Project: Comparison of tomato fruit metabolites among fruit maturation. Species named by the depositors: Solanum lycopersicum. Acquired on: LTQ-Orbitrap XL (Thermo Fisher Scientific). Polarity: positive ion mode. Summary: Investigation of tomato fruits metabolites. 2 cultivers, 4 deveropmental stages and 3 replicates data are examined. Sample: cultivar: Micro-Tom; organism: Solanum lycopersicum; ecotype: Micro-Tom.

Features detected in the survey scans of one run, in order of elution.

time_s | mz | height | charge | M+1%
1025 | 327.527 | 4.4e4 | - | -
1025 | 592.384 | 4.0e4 | - | -
1025 | 295.102 | 3.3e4 | - | -
1025 | 533.283 | 3.2e4 | - | -
1027 | 434.238 | 7.9e4 | 1 | 23
1027 | 305.251 | 7.5e4 | - | -
1027 | 272.186 | 4.9e4 | - | -
1029 | 284.128 | 3.0e5 | 1 | 13
1029 | 147.031 | 8.0e4 | - | -
1029 | 124.015 | 5.7e4 | - | -
1030 | 597.181 | 3.0e4 | - | -
1032 | 684.213 | 7.2e4 | 1 | 36
1032 | 503.249 | 5.3e4 | - | -
1032 | 641.171 | 4.8e4 | - | -
1034 | 443.218 | 5.5e4 | - | -
1035 | 199.187 | 4.5e4 | - | -
1035 | 541.265 | 3.1e4 | - | -
1037 | 462.176 | 1.3e5 | 1 | 31
1037 | 600.265 | 1.1e5 | 1 | 28
1037 | 315.134 | 6.5e4 | - | -
1037 | 811.919 | 6.3e4 | - | -
1040 | 419.191 | 9.2e4 | - | -
1040 | 413.217 | 8.0e4 | - | -
1040 | 233.154 | 4.1e4 | - | -
1040 | 365.159 | 3.7e4 | - | -
1040 | 473.110 | 3.3e4 | - | -
1042 | 401.180 | 2.7e5 | 1 | 17
1042 | 249.060 | 1.6e5 | - | -
1042 | 383.170 | 1.3e5 | 1 | 20
1042 | 135.117 | 1.1e5 | - | -
1042 | 286.285 | 5.3e4 | - | -
1042 | 231.050 | 5.2e4 | - | -
1042 | 464.249 | 3.5e4 | - | -
1042 | 225.035 | 3.2e4 | - | -
1042 | 441.173 | 3.2e4 | - | -
1044 | 628.298 | 4.2e4 | - | -
1045 | 153.127 | 6.5e4 | - | -
1045 | 327.514 | 4.1e4 | - | -
1045 | 580.159 | 3.3e4 | - | -
1045 | 158.081 | 3.0e4 | - | -
1047 | 568.239 | 1.5e5 | 1 | 26
1047 | 570.254 | 5.7e4 | - | -
1048 | 376.046 | 3.2e4 | - | -
1051 | 476.191 | 1.4e5 | 1 | 30
1051 | 608.385 | 5.7e4 | - | -
1054 | 635.119 | 5.4e4 | - | -
1054 | 317.068 | 5.0e4 | - | -
1054 | 693.349 | 3.8e4 | - | -
1054 | 423.075 | 3.5e4 | - | -
1056 | 611.178 | 3.1e5 | 1 | 14
1056 | 611.197 | 1.3e5 | 1 | 28
1056 | 611.118 | 1.2e5 | 1 | 32
1056 | 611.127 | 1.1e5 | 1 | 24
1056 | 612.181 | 8.8e4 | - | -
1056 | 611.207 | 8.7e4 | 1 | 31
1056 | 700.281 | 3.9e4 | - | -
1056 | 466.192 | 3.5e4 | - | -
1057 | 449.108 | 2.8e5 | 1 | 24
1057 | 655.125 | 1.1e5 | 1 | 30
1057 | 333.044 | 8.4e4 | 2 | 39
1057 | 935.211 | 5.8e4 | 2 | 76
1057 | 1219.435 | 5.5e4 | 1 | 54
1057 | 199.192 | 5.5e4 | - | -
1057 | 695.113 | 4.7e4 | 1 | 38
1057 | 153.041 | 3.9e4 | - | -
1057 | 1275.231 | 3.8e4 | 1 | 62
1057 | 378.044 | 3.5e4 | - | -
1057 | 235.176 | 3.5e4 | - | -
1057 | 622.145 | 3.4e4 | - | -
1057 | 135.702 | 3.3e4 | - | -
1057 | 301.034 | 3.3e4 | - | -
1057 | 489.061 | 3.0e4 | - | -
1059 | 599.197 | 2.3e5 | 1 | 34
1059 | 311.995 | 1.8e5 | - | -
1059 | 630.134 | 1.4e5 | 2 | 48
1059 | 325.057 | 1.4e5 | 2 | 26
1059 | 626.171 | 1.3e5 | 1 | 23
1059 | 633.142 | 1.2e5 | 1 | 38
1059 | 152.790 | 1.2e5 | - | -
1059 | 665.080 | 7.7e4 | 1 | 28
1059 | 199.188 | 5.9e4 | - | -
1059 | 1245.272 | 4.7e4 | 1 | 79
1059 | 189.741 | 3.9e4 | - | -
1059 | 638.120 | 3.7e4 | 2 | 77
1059 | 189.749 | 3.6e4 | - | -
1059 | 189.734 | 3.5e4 | - | -
1059 | 189.745 | 3.4e4 | - | -
1059 | 189.725 | 3.3e4 | - | -
1059 | 1115.994 | 3.3e4 | - | -
1059 | 612.130 | 3.2e4 | - | -
1059 | 189.737 | 3.1e4 | - | -
1059 | 189.756 | 3.1e4 | - | -
1060 | 415.089 | 9.0e4 | 2 | 34
1060 | 104.071 | 6.3e4 | - | -
1060 | 664.072 | 5.6e4 | - | -
1060 | 182.081 | 5.5e4 | - | -
1060 | 129.055 | 5.1e4 | - | -
1060 | 844.136 | 4.5e4 | - | -
1060 | 815.182 | 4.4e4 | 1 | 36
1060 | 188.092 | 3.7e4 | - | -
1060 | 219.076 | 3.6e4 | - | -
1060 | 577.822 | 3.6e4 | - | -
1065 | 146.081 | 5.1e4 | - | -
1065 | 492.244 | 4.6e4 | - | -
1066 | 371.206 | 1.4e5 | 1 | 24
1066 | 272.186 | 6.7e4 | - | -
1068 | 434.238 | 1.5e5 | 1 | 21
1068 | 209.154 | 8.9e4 | - | -
1068 | 785.736 | 8.2e4 | - | -
1069 | 982.168 | 5.3e4 | - | -
1069 | 786.136 | 4.9e4 | - | -
1069 | 348.274 | 3.7e4 | - | -
1069 | 785.335 | 3.4e4 | - | -
1069 | 786.336 | 3.2e4 | - | -
1071 | 785.936 | 1.0e5 | - | -
1071 | 981.918 | 3.9e4 | 2 | 97
1071 | 654.947 | 3.6e4 | - | -
1072 | 743.203 | 4.7e4 | - | -
1072 | 156.066 | 3.4e4 | - | -
1072 | 436.342 | 3.3e4 | - | -
1072 | 183.078 | 3.1e4 | - | -
1074 | 785.535 | 5.6e4 | - | -
1074 | 1123.678 | 3.8e4 | - | -
1074 | 392.264 | 3.2e4 | - | -
1077 | 595.166 | 3.3e5 | 1 | 30
1077 | 287.055 | 1.2e5 | - | -
1077 | 183.102 | 9.1e4 | - | -
1077 | 624.269 | 4.8e4 | - | -
1077 | 504.725 | 4.1e4 | - | -
1077 | 401.181 | 3.9e4 | - | -
1077 | 249.045 | 3.4e4 | - | -
1079 | 432.129 | 3.8e4 | - | -
1079 | 378.043 | 3.5e4 | - | -
1081 | 314.139 | 2.0e5 | 1 | 18
1082 | 659.326 | 3.1e4 | - | -
1084 | 177.055 | 8.5e4 | - | -
1084 | 252.217 | 3.7e4 | - | -
1084 | 600.265 | 3.3e4 | - | -
1084 | 938.407 | 3.0e4 | 1 | 62
1086 | 207.159 | 1.7e5 | 1 | 11
1086 | 224.186 | 6.1e4 | - | -
1086 | 834.407 | 4.4e4 | - | -
1086 | 210.076 | 3.3e4 | - | -
1087 | 626.244 | 5.3e4 | - | -
1087 | 366.176 | 3.4e4 | - | -
1089 | 609.218 | 3.4e4 | - | -
1090 | 212.092 | 2.1e5 | - | -
1090 | 725.347 | 6.9e4 | 2 | 78
1090 | 235.176 | 5.1e4 | - | -
1092 | 465.103 | 1.1e5 | 1 | 21
1092 | 249.060 | 9.3e4 | - | -
1092 | 419.191 | 7.9e4 | - | -
1092 | 235.184 | 6.9e4 | - | -
1092 | 552.208 | 5.0e4 | - | -
1092 | 800.346 | 4.3e4 | 1 | 35
1092 | 378.026 | 3.4e4 | - | -
1094 | 219.102 | 3.1e5 | 1 | 14
1094 | 237.112 | 2.2e5 | 1 | 15
1094 | 523.217 | 1.1e5 | 1 | 32
1094 | 540.244 | 9.1e4 | 1 | 31
1094 | 511.192 | 5.5e4 | - | -
1094 | 643.312 | 4.8e4 | 2 | 74
1094 | 304.248 | 4.5e4 | - | -
1094 | 376.045 | 4.1e4 | - | -
1095 | 848.224 | 3.1e5 | 1 | 47
1097 | 570.254 | 6.2e4 | 1 | 29
1097 | 130.526 | 5.6e4 | - | -
1097 | 235.176 | 4.8e4 | - | -
1097 | 279.988 | 4.3e4 | - | -
1097 | 200.044 | 3.9e4 | - | -
1100 | 126.055 | 7.3e4 | - | -
1100 | 206.081 | 4.3e4 | - | -
1100 | 178.086 | 3.8e4 | - | -
1102 | 506.202 | 1.2e5 | 1 | 28
1102 | 111.044 | 3.8e4 | - | -
1104 | 254.102 | 1.2e5 | 1 | 17
1104 | 199.193 | 4.1e4 | - | -
1104 | 235.174 | 3.1e4 | - | -
1105 | 280.995 | 5.4e4 | - | -
1105 | 265.023 | 5.3e4 | - | -
1105 | 516.207 | 4.5e4 | - | -
1105 | 414.045 | 3.7e4 | - | -
1105 | 490.228 | 3.6e4 | - | -
1107 | 238.071 | 6.9e4 | - | -
1107 | 385.092 | 5.3e4 | - | -
1107 | 358.205 | 3.7e4 | - | -
1107 | 152.071 | 3.5e4 | - | -
1107 | 228.087 | 3.4e4 | - | -
1109 | 248.113 | 1.5e5 | - | -
1109 | 934.501 | 5.6e4 | 1 | 53
1109 | 235.186 | 3.9e4 | - | -
1110 | 375.155 | 3.3e4 | - | -
1112 | 662.262 | 8.9e4 | 2 | 103
1112 | 538.228 | 4.4e4 | - | -
1112 | 436.856 | 3.2e4 | - | -
1112 | 644.337 | 3.1e4 | - | -
1112 | 554.288 | 3.1e4 | - | -
1114 | 1270.607 | 3.3e5 | 1 | 72
1114 | 325.113 | 2.7e5 | 1 | 12
1114 | 554.780 | 1.4e5 | 2 | 60
1114 | 635.807 | 9.7e4 | 2 | 49
1114 | 657.789 | 7.2e4 | 2 | 73
1114 | 646.798 | 6.6e4 | 2 | 59
1114 | 976.512 | 5.3e4 | 1 | 52
1114 | 677.783 | 5.2e4 | 2 | 49
1114 | 487.166 | 4.7e4 | - | -
1114 | 725.346 | 4.0e4 | 2 | 66
1114 | 488.759 | 3.5e4 | - | -
1114 | 259.081 | 3.5e4 | - | -
1114 | 634.395 | 3.5e4 | - | -
1114 | 619.208 | 3.4e4 | - | -
1114 | 569.786 | 3.4e4 | - | -
1116 | 199.193 | 4.2e4 | - | -
1116 | 344.149 | 4.0e4 | - | -
1116 | 416.264 | 3.4e4 | - | -
1118 | 542.288 | 1.8e5 | 2 | 60
1118 | 610.395 | 1.8e5 | 1 | 34
1118 | 1066.543 | 1.0e5 | 1 | 59
1118 | 608.255 | 4.0e4 | - | -
1122 | 371.206 | 3.0e5 | 1 | 18
1122 | 209.154 | 1.1e5 | - | -
1122 | 388.233 | 7.1e4 | 1 | 26
1122 | 191.143 | 4.9e4 | - | -
1123 | 150.020 | 3.7e4 | - | -
1123 | 472.175 | 3.2e4 | - | -
1125 | 569.186 | 4.9e4 | - | -
1125 | 383.170 | 4.4e4 | - | -
1125 | 401.181 | 4.2e4 | - | -
1127 | 436.218 | 1.8e5 | 1 | 20
1127 | 135.117 | 4.7e4 | - | -
1127 | 365.159 | 4.1e4 | - | -
1127 | 1103.702 | 3.7e4 | - | -
1127 | 1146.754 | 3.2e4 | - | -
1128 | 342.133 | 6.0e4 | - | -
1128 | 632.320 | 4.6e4 | 2 | 73
1128 | 440.191 | 4.6e4 | - | -
1128 | 327.510 | 3.7e4 | - | -
1130 | 236.092 | 5.8e4 | - | -
1132 | 476.212 | 1.5e5 | 1 | 22
1132 | 235.175 | 5.1e4 | - | -
1133 | 235.176 | 4.5e4 | - | -
1133 | 906.360 | 3.3e4 | - | -
1135 | 934.501 | 4.7e4 | 1 | 44
1135 | 235.169 | 3.2e4 | - | -
1137 | 378.044 | 4.0e4 | - | -
1137 | 318.227 | 3.8e4 | - | -
1137 | 376.046 | 3.4e4 | - | -
1144 | 517.275 | 4.6e4 | - | -
1145 | 327.503 | 3.1e4 | - | -
1149 | 594.400 | 1.7e5 | 1 | 40
1149 | 468.270 | 1.5e5 | 2 | 31
1149 | 325.113 | 9.0e4 | - | -
1149 | 432.347 | 8.5e4 | 1 | 23
1151 | 432.698 | 6.3e4 | 2 | 41
1151 | 199.195 | 3.6e4 | - | -
1152 | 598.249 | 1.1e5 | 1 | 32
1157 | 238.191 | 6.8e4 | - | -
1159 | 149.646 | 6.3e4 | - | -
1159 | 829.412 | 3.5e4 | - | -
1161 | 819.415 | 6.4e4 | - | -
1161 | 235.184 | 5.6e4 | - | -
1161 | 235.176 | 3.8e4 | - | -
1164 | 516.207 | 3.5e4 | - | -
1166 | 325.143 | 6.4e4 | - | -
1166 | 341.138 | 4.7e4 | - | -
1166 | 1189.324 | 3.9e4 | - | -
1166 | 323.128 | 3.7e4 | - | -
1166 | 433.113 | 3.3e4 | - | -
1167 | 449.108 | 2.9e5 | 1 | 22
1167 | 617.148 | 4.2e4 | 1 | 39
1167 | 639.130 | 3.9e4 | - | -
1167 | 317.060 | 3.0e4 | - | -
1169 | 595.145 | 4.1e4 | - | -
1169 | 199.196 | 4.0e4 | - | -
1169 | 327.499 | 3.5e4 | - | -
1169 | 595.189 | 3.4e4 | - | -
1175 | 457.155 | 1.6e5 | 1 | 18
1175 | 432.347 | 1.4e5 | 1 | 25
1175 | 548.307 | 1.1e5 | 2 | 55
1175 | 832.230 | 7.3e4 | 1 | 47
1175 | 444.751 | 4.2e4 | - | -
1175 | 378.043 | 3.4e4 | - | -
1177 | 295.102 | 1.8e5 | 1 | 14
1177 | 325.113 | 1.1e5 | - | -
1177 | 492.244 | 6.7e4 | - | -
1179 | 459.186 | 8.3e4 | 1 | 31
1179 | 476.249 | 4.7e4 | - | -
1179 | 541.299 | 3.9e4 | 2 | 58
1181 | 644.320 | 1.1e5 | 2 | 69
1181 | 542.288 | 9.3e4 | 2 | 44
1181 | 610.395 | 8.2e4 | 1 | 34
1181 | 814.458 | 5.4e4 | - | -
1181 | 1066.543 | 5.0e4 | 1 | 59
1186 | 499.123 | 1.8e5 | 1 | 23
1186 | 517.134 | 6.3e4 | 1 | 26
1186 | 184.667 | 4.6e4 | - | -
1190 | 450.306 | 6.2e4 | - | -
1191 | 665.282 | 5.9e4 | - | -
1191 | 199.199 | 4.2e4 | - | -
1191 | 834.909 | 3.7e4 | - | -
1193 | 625.176 | 1.3e5 | 1 | 32
1193 | 235.175 | 3.7e4 | - | -
1195 | 712.281 | 4.4e4 | 1 | 48
1197 | 841.350 | 2.5e5 | 1 | 47
1197 | 857.345 | 4.2e4 | 1 | 50
1197 | 700.271 | 3.4e4 | - | -
1198 | 1050.548 | 5.7e4 | - | -
1198 | 679.298 | 5.4e4 | 1 | 46
1198 | 525.285 | 5.1e4 | 2 | 60
1202 | 556.286 | 1.5e5 | 2 | 65
1202 | 404.191 | 1.1e5 | 1 | 18
1202 | 677.282 | 8.4e4 | 1 | 31
1202 | 581.186 | 6.0e4 | 1 | 26
1202 | 387.165 | 5.5e4 | - | -
1202 | 225.112 | 5.4e4 | - | -
1202 | 432.347 | 4.3e4 | - | -
1204 | 695.292 | 1.9e5 | 1 | 34
1204 | 711.287 | 4.0e4 | - | -
1204 | 570.301 | 3.6e4 | 2 | 50
1204 | 1094.538 | 3.5e4 | 1 | 55
1205 | 898.480 | 5.8e4 | 1 | 49
1205 | 554.213 | 3.1e4 | - | -
1207 | 151.112 | 3.3e4 | - | -
1209 | 662.266 | 3.1e4 | - | -
1211 | 296.270 | 1.2e5 | 1 | 18
1213 | 155.003 | 3.3e4 | - | -
1215 | 282.218 | 4.2e4 | - | -
1216 | 416.195 | 4.8e4 | - | -
1218 | 513.197 | 4.6e4 | - | -
1218 | 1032.538 | 3.1e4 | - | -
1220 | 725.347 | 2.5e5 | 2 | 61
1220 | 976.511 | 8.5e4 | 1 | 51
1224 | 643.312 | 5.8e4 | 2 | 65
1224 | 812.443 | 3.7e4 | - | -
1225 | 295.102 | 1.3e5 | 1 | 13
1225 | 457.155 | 1.3e5 | 1 | 16
1225 | 644.321 | 5.3e4 | 2 | 67
1225 | 499.217 | 3.4e4 | - | -
1227 | 592.384 | 2.7e5 | 1 | 34
1227 | 533.283 | 2.6e5 | 2 | 70
1227 | 563.294 | 2.5e5 | 2 | 62
1227 | 652.405 | 2.1e5 | 1 | 39
1227 | 1108.554 | 1.1e5 | 1 | 59
1227 | 430.331 | 5.8e4 | - | -
1227 | 490.353 | 4.4e4 | - | -
1227 | 1048.532 | 3.3e4 | - | -
1227 | 388.175 | 3.3e4 | - | -
1229 | 125.986 | 7.5e4 | - | -
1229 | 378.044 | 3.4e4 | - | -
1233 | 496.239 | 9.2e4 | 1 | 22
1233 | 549.296 | 6.0e4 | 2 | 70
1233 | 406.207 | 3.1e4 | - | -
1234 | 659.325 | 3.8e4 | 2 | 113
1236 | 918.506 | 2.7e5 | 1 | 44
1236 | 626.244 | 2.5e5 | 1 | 30
1236 | 609.218 | 8.4e4 | 1 | 31
1236 | 219.102 | 5.8e4 | - | -
1236 | 468.270 | 5.1e4 | 2 | 65
1236 | 591.207 | 4.4e4 | - | -
1236 | 467.155 | 3.2e4 | - | -
1238 | 459.264 | 5.3e4 | 2 | 40
1240 | 457.207 | 1.9e5 | 1 | 25
1240 | 100.055 | 6.6e4 | - | -
1240 | 235.176 | 3.6e4 | - | -
1241 | 260.222 | 7.4e4 | - | -
1241 | 882.433 | 4.0e4 | 1 | 39
1241 | 816.356 | 3.7e4 | - | -
1243 | 436.218 | 3.8e4 | - | -
1243 | 235.186 | 3.3e4 | - | -
1245 | 273.076 | 4.4e4 | - | -
1247 | 653.325 | 2.6e5 | 2 | 62
1247 | 538.218 | 8.7e4 | 1 | 32
1247 | 832.469 | 6.8e4 | 1 | 45
1249 | 526.218 | 5.7e4 | 1 | 30
1249 | 695.292 | 3.4e4 | - | -
1251 | 490.353 | 2.9e5 | 1 | 31
1251 | 472.342 | 1.2e5 | 1 | 28
1251 | 946.501 | 4.3e4 | 1 | 50
1251 | 467.262 | 3.5e4 | 2 | 94
1251 | 524.278 | 3.0e4 | - | -
1252 | 473.754 | 7.9e4 | 2 | 56
1252 | 407.733 | 4.5e4 | - | -
1252 | 241.071 | 4.0e4 | - | -
1254 | 635.807 | 1.3e5 | 2 | 64
1254 | 662.262 | 9.3e4 | 2 | 122
1254 | 487.166 | 8.8e4 | 1 | 22
1254 | 1271.109 | 8.3e4 | - | -
1254 | 646.798 | 8.3e4 | 2 | 65
1254 | 619.208 | 8.3e4 | 1 | 31
1254 | 488.759 | 7.1e4 | 2 | 50
1254 | 259.081 | 5.9e4 | - | -
1254 | 902.384 | 5.8e4 | 2 | 86
1254 | 569.786 | 5.6e4 | 2 | 51
1254 | 976.511 | 5.0e4 | - | -
1254 | 414.337 | 5.0e4 | - | -
1254 | 555.784 | 4.6e4 | - | -
1254 | 437.190 | 4.6e4 | - | -
1254 | 670.788 | 3.5e4 | - | -
1254 | 853.314 | 3.4e4 | - | -
1254 | 574.374 | 3.3e4 | - | -
